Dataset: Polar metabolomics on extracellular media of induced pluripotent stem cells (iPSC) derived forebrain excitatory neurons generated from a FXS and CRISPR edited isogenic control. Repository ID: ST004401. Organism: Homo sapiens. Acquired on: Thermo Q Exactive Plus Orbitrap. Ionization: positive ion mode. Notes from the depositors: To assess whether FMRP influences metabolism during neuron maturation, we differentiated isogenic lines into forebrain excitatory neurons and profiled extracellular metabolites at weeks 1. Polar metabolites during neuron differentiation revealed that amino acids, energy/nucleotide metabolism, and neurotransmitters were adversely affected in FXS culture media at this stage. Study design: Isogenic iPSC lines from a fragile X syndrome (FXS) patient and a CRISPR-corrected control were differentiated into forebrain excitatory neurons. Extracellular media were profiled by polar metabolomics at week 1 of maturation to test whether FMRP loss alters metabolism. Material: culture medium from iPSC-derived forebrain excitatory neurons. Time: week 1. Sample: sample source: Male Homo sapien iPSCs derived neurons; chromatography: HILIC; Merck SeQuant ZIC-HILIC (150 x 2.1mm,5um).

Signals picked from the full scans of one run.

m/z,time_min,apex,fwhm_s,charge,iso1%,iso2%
84.045,2.89,6.8e4,154,-,-,-
823.181,2.89,5.9e4,16,-,-,-
135.053,2.89,4.9e4,24,-,-,-
120.066,2.89,4.8e4,7,-,-,-
416.374,2.89,4.8e4,19,-,-,-
132.044,2.89,4.5e4,9,-,-,-
175.087,2.92,3.8e5,16,-,-,-
330.059,2.92,3.1e5,50,-,-,-
178.072,2.92,2.6e5,86,-,-,-
206.113,2.92,1.6e5,10,-,-,-
365.206,2.92,1.5e5,60,-,-,-
242.284,2.92,1.5e5,22,-,-,-
157.134,2.92,1.3e5,150,-,-,-
89.060,2.92,9.9e4,19,-,-,-
120.056,2.92,7.3e4,22,-,-,-
181.097,2.92,6.8e4,14,-,-,-
71.061,2.92,5.1e4,17,-,-,-
177.088,2.92,5.1e4,10,-,-,-
131.126,2.92,4.9e4,10,-,-,-
133.097,2.92,4.4e4,9,-,-,-
137.082,2.94,2.5e5,43,-,-,-
128.082,2.94,1.8e5,144,-,-,-
150.103,2.94,1.6e5,144,-,-,-
226.119,2.94,1.4e5,14,-,-,-
153.102,2.94,1.1e5,115,-,-,-
185.128,2.94,9.1e4,53,-,-,-
169.108,2.94,7.7e4,55,-,-,-
113.082,2.94,7.6e4,126,-,-,-
149.071,2.94,7.6e4,22,-,-,-
158.060,2.94,6.8e4,13,-,-,-
157.076,2.94,6.1e4,14,-,-,-
318.119,2.94,6.0e4,23,-,-,-
152.107,2.94,5.0e4,9,-,-,-
159.076,2.94,4.4e4,13,-,-,-
84.081,2.97,2.5e5,40,-,-,-
164.093,2.97,1.6e5,27,-,-,-
141.102,2.97,1.4e5,150,-,-,-
177.113,2.97,1.0e5,20,-,-,-
136.056,2.97,9.1e4,7,-,-,-
174.112,2.97,8.7e4,91,-,-,-
